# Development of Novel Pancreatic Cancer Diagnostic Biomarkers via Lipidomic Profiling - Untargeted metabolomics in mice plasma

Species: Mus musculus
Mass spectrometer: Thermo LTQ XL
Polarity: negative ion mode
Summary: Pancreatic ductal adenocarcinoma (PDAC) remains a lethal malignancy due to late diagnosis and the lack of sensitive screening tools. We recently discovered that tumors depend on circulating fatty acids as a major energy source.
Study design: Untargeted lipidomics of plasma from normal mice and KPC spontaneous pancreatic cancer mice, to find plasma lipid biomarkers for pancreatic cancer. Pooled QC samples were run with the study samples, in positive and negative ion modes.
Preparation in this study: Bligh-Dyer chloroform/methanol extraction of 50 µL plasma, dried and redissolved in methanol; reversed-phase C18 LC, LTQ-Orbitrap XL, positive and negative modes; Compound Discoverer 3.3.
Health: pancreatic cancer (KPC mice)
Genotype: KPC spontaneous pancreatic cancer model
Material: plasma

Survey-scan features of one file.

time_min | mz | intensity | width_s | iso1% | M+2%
7.43 | 516.4 | 8.1e4 | 4 | - | -
7.46 | 748.5 | 1.4e5 | 5 | - | -
7.48 | 173.0 | 3.8e5 | 9 | - | -
7.51 | 669.6 | 2.6e4 | 9 | - | -
7.55 | 812.6 | 5.3e4 | 5 | 46 | -
7.58 | 816.6 | 2.5e4 | 4 | - | -
7.59 | 451.3 | 3.1e4 | 5 | - | -
7.59 | 138.0 | 2.2e4 | 41 | - | -
7.59 | 477.3 | 1.8e4 | 4 | - | -
7.62 | 255.2 | 1.6e4 | 4 | - | -
7.66 | 778.6 | 6.0e4 | 7 | 47 | -
7.75 | 115.3 | 1.8e4 | 3 | - | -
7.76 | 790.5 | 2.6e4 | 7 | - | -
7.80 | 804.6 | 8.6e4 | 10 | 45 | -
7.80 | 285.2 | 1.6e4 | 12 | - | -
7.83 | 187.0 | 1.1e5 | 33 | - | -
7.83 | 175.0 | 9.5e4 | 33 | - | -
7.84 | 257.2 | 1.5e4 | 7 | - | -
7.88 | 207.0 | 3.8e4 | 31 | - | -
7.88 | 145.0 | 2.1e4 | 18 | - | -
7.89 | 138.0 | 1.9e4 | 14 | - | -
7.91 | 854.6 | 6.1e4 | 8 | 48 | -
7.91 | 572.4 | 2.1e4 | 5 | - | -
7.95 | 766.5 | 5.5e4 | 8 | 54 | -
7.97 | 193.0 | 2.1e4 | 15 | - | -
7.99 | 153.0 | 1.8e4 | 32 | - | -
7.99 | 171.0 | 1.7e4 | 27 | - | -
8.12 | 103.0 | 1.9e5 | 36 | - | -
8.12 | 742.5 | 9.4e4 | 8 | 45 | -
8.12 | 279.2 | 1.6e4 | 4 | - | -
8.16 | 830.6 | 8.8e4 | 21 | 47 | -
8.21 | 160.9 | 3.8e4 | 23 | - | -
8.22 | 193.0 | 4.3e4 | 21 | - | -
8.22 | 239.1 | 2.5e4 | 45 | - | -
8.23 | 495.3 | 3.6e4 | 16 | - | -
8.25 | 402.3 | 2.8e4 | 4 | - | -
8.25 | 201.0 | 2.5e4 | 5 | - | -
8.29 | 656.6 | 3.7e4 | 6 | - | -
8.29 | 669.6 | 2.4e4 | 10 | - | -
8.32 | 145.1 | 2.3e4 | 8 | - | -
